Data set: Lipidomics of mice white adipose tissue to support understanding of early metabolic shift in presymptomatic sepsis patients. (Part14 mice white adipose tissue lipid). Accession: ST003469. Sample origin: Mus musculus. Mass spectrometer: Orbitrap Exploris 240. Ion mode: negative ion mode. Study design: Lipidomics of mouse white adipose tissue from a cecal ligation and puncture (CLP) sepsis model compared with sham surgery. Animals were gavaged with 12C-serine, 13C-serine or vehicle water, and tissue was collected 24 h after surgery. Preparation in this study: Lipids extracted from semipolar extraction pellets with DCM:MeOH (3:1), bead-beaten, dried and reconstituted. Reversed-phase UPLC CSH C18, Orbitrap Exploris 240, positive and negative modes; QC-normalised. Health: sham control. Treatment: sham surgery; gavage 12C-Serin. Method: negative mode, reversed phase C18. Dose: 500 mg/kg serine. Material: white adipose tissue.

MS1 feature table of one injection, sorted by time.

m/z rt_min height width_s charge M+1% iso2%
235.926 7.05 5.5e5 51 - - -
249.978 7.05 5.3e5 57 - - -
205.840 7.05 4.0e5 27 - - -
215.868 7.05 3.7e5 28 - - -
1112.096 7.05 3.6e5 9 1 98 75
1036.098 7.05 3.5e5 18 1 74 -
239.949 7.05 3.1e5 10 - - -
882.056 7.05 3.0e5 23 - - -
880.121 7.05 3.0e5 19 1 54 26
970.172 7.05 2.9e5 19 1 57 -
225.897 7.05 2.8e5 26 - - -
782.638 7.07 1.3e6 9 1 45 15
219.845 7.08 5.8e5 28 - - -
804.197 7.17 8.8e5 12 - - -
894.087 7.17 4.1e5 28 1 67 -
806.196 7.17 4.0e5 10 1 50 24
889.059 7.18 2.0e6 12 - - -
891.056 7.18 1.1e6 11 - - -
877.125 7.18 7.8e5 20 - - -
878.126 7.18 7.4e5 19 1 84 -
297.047 7.20 1.0e6 13 - - -
920.165 7.21 4.7e5 10 1 77 88
930.199 7.21 4.6e5 9 1 80 61
916.146 7.22 3.0e6 9 1 71 51
890.056 7.22 2.1e6 11 - - -
815.232 7.22 1.3e6 7 1 70 50
902.081 7.22 7.6e5 12 1 35 15
371.066 7.22 6.8e5 9 1 33 21
855.136 7.22 4.4e5 8 1 60 44
904.126 7.22 3.2e5 12 - - -
814.235 7.22 2.9e5 7 - - -
886.060 7.23 2.4e6 12 1 68 -
863.162 7.23 1.9e6 6 1 79 68
859.198 7.23 6.3e5 10 1 67 71
892.050 7.23 6.2e5 10 1 49 13
853.135 7.23 3.6e5 8 - - -
956.103 7.23 2.9e5 5 1 87 -
817.158 7.24 2.8e6 7 1 78 63
893.154 7.24 2.1e6 7 1 86 74
727.107 7.24 1.4e6 7 1 65 54
803.104 7.24 6.8e5 7 1 77 71
854.140 7.24 4.0e5 8 - - -
946.072 7.24 2.7e5 10 1 74 106
445.085 7.24 2.7e5 12 1 35 18
905.125 7.25 2.9e5 11 - - -
929.129 7.25 2.7e5 10 1 75 -
933.133 7.26 4.5e5 10 1 73 55
776.544 7.26 3.3e5 8 1 52 -
931.141 7.26 3.2e5 10 1 70 -
944.020 7.27 4.1e5 10 1 69 49
952.051 7.28 5.0e5 11 1 68 87
942.023 7.29 3.7e5 11 - - -
1009.142 7.29 3.4e5 12 1 61 -
1028.053 7.30 3.5e5 8 1 95 93
1020.020 7.30 3.2e5 9 1 69 60
1018.025 7.32 2.7e5 9 1 99 -
958.071 7.34 1.0e6 13 - - -
966.104 7.35 8.0e5 15 1 87 -
956.071 7.35 6.6e5 15 1 86 -
762.508 7.39 1.2e6 8 1 52 14
970.103 7.39 5.1e5 11 1 64 42
210.950 7.39 3.8e5 18 - - -
984.041 7.40 4.3e5 7 1 66 46
978.134 7.40 3.4e5 12 1 69 73
818.066 7.40 3.3e5 13 1 57 73
826.560 7.42 1.7e6 9 1 49 15
219.845 7.42 6.2e5 15 - - -
207.837 7.42 5.0e5 12 - - -
992.070 7.42 3.8e5 7 1 89 76
982.041 7.42 3.7e5 7 1 89 -
215.868 7.42 3.6e5 13 - - -
205.840 7.43 4.4e5 13 - - -
221.842 7.44 4.0e5 15 - - -
892.087 7.44 3.7e5 10 - - -
256.955 7.46 3.2e5 21 - - -
914.027 7.51 9.4e5 7 1 60 54
902.000 7.51 2.9e5 6 - - -
904.001 7.53 4.3e5 6 - - -
912.029 7.54 8.2e5 8 1 63 -
957.054 7.54 5.1e5 8 - - -
981.061 7.54 3.2e5 9 - - -
970.081 7.55 2.2e6 10 1 68 -
859.184 7.55 1.0e6 10 - - -
945.083 7.55 1.0e6 8 1 72 61
946.156 7.55 5.0e5 10 - - -
1001.094 7.55 4.2e5 8 - - -
973.078 7.55 3.9e5 9 - - -
965.045 7.55 2.7e5 5 - - -
969.082 7.56 2.2e6 9 - - -
920.081 7.56 1.4e6 9 - - -
900.181 7.56 1.3e6 9 1 60 30
931.109 7.56 9.6e5 8 - - -
811.127 7.56 6.9e5 8 - - -
745.207 7.56 3.9e5 8 - - -
949.087 7.56 3.5e5 10 1 71 -
916.112 7.56 3.2e5 6 - - -
984.084 7.56 3.0e5 7 - - -
954.123 7.57 7.3e5 10 - - -
862.184 7.57 5.2e5 9 1 75 -
201.071 7.57 4.0e5 8 - - -
880.153 7.57 3.2e5 9 1 86 -
521.083 7.57 3.2e5 10 - - -
203.087 7.58 1.5e6 7 - - -
653.087 7.58 1.2e6 8 1 64 43
852.574 7.58 7.8e5 12 1 54 -
968.083 7.59 2.5e6 9 - - -
893.159 7.59 1.9e6 10 - - -
894.159 7.59 1.7e6 9 1 76 -
952.050 7.59 1.6e6 9 1 92 -
892.171 7.59 1.1e6 9 - - -
963.045 7.59 1.1e6 8 1 48 -
942.020 7.59 1.1e6 9 1 77 -
930.114 7.59 1.1e6 10 - - -
972.081 7.59 1.0e6 8 - - -
860.184 7.59 8.9e5 8 - - -
671.100 7.59 8.7e5 8 1 64 45
203.074 7.59 6.2e5 6 - - -
804.104 7.59 4.2e5 6 - - -
948.082 7.59 3.9e5 8 - - -
241.056 7.59 3.4e5 5 - - -
567.087 7.59 3.2e5 8 - - -
907.151 7.60 2.3e6 10 1 42 -
788.523 7.60 1.5e6 9 1 53 -
944.020 7.60 1.3e6 9 1 68 54
861.183 7.60 9.9e5 8 - - -
953.122 7.60 9.5e5 10 - - -
580.495 7.60 6.5e5 7 - - -
812.127 7.60 5.1e5 7 1 77 -
854.135 7.60 4.7e5 8 - - -
1000.091 7.60 4.5e5 8 - - -
921.083 7.61 1.0e6 10 - - -
955.121 7.61 7.6e5 10 1 53 -
966.093 7.61 5.5e5 6 - - -
853.135 7.61 5.1e5 8 - - -
1002.093 7.61 3.7e5 9 1 70 -
954.049 7.62 1.6e6 10 1 68 49
855.133 7.62 5.5e5 8 1 57 -
982.084 7.62 4.0e5 8 - - -
790.531 7.63 3.0e5 10 - - -
964.080 7.65 3.7e5 6 1 74 -
685.150 7.67 7.4e5 8 - - -
686.151 7.67 5.4e5 8 - - -
687.150 7.67 4.8e5 8 1 35 -
879.122 7.68 3.4e5 8 1 68 -
908.058 7.68 3.2e5 10 - - -
943.070 7.69 3.6e5 9 - - -
757.191 7.70 1.7e6 7 1 68 59
445.085 7.70 1.0e6 8 1 47 26
932.517 7.70 5.1e5 10 - - -
968.174 7.70 3.2e5 9 - - -
593.122 7.71 2.9e6 9 1 59 -
890.090 7.71 1.3e6 7 1 78 -
505.051 7.71 1.3e6 8 1 43 33
829.194 7.71 1.2e6 8 1 84 -
900.120 7.71 1.2e6 7 1 85 -
952.098 7.71 8.4e5 7 - - -
916.166 7.71 7.9e5 7 1 72 67
971.101 7.71 7.1e5 7 1 66 -
919.101 7.71 6.5e5 3 1 66 -
915.089 7.71 6.1e5 7 1 70 64
857.118 7.71 4.2e5 5 - - -
907.057 7.71 3.8e5 13 - - -
909.066 7.71 2.9e5 6 1 88 -
792.531 7.72 4.5e5 7 - - -
373.045 7.72 3.7e5 9 1 28 -
820.188 7.73 2.3e6 9 1 77 62
872.184 7.73 2.0e6 6 - - -
870.547 7.73 1.2e6 9 1 51 14
641.105 7.73 7.0e5 7 1 58 37
944.068 7.73 5.2e5 9 - - -
938.535 7.73 3.8e5 7 1 63 -
933.521 7.73 3.7e5 7 - - -
969.172 7.73 3.6e5 10 - - -
962.072 7.73 3.5e5 8 - - -
847.086 7.74 8.6e5 8 1 72 76
954.091 7.74 5.1e5 6 - - -
1000.505 7.74 4.7e5 7 1 46 -
880.061 7.74 4.3e5 9 1 79 -
905.061 7.74 3.0e5 6 - - -
942.069 7.75 5.2e5 8 - - -
956.073 7.80 3.9e5 14 1 86 -
206.973 7.81 1.7e6 18 - - -
219.845 7.81 4.9e5 14 - - -
221.842 7.81 3.0e5 14 - - -
966.103 7.82 7.0e5 10 1 86 -
256.955 7.82 3.7e5 18 - - -
205.840 7.82 3.3e5 14 - - -
207.837 7.82 3.2e5 13 - - -
977.132 7.82 2.7e5 11 - - -
842.034 7.86 1.0e6 9 1 72 -
872.119 7.86 9.8e5 8 1 68 57
862.092 7.87 3.0e6 9 1 72 85
844.032 7.87 1.5e6 8 1 57 60
878.139 7.87 2.9e5 5 - - -
941.160 7.88 4.0e5 8 1 52 39
956.151 7.89 3.0e5 7 - - -
521.082 7.90 2.2e6 10 1 47 34
815.175 7.90 6.1e5 8 1 83 -
929.132 7.90 5.1e5 10 1 90 105
896.186 7.92 9.8e5 8 - - -
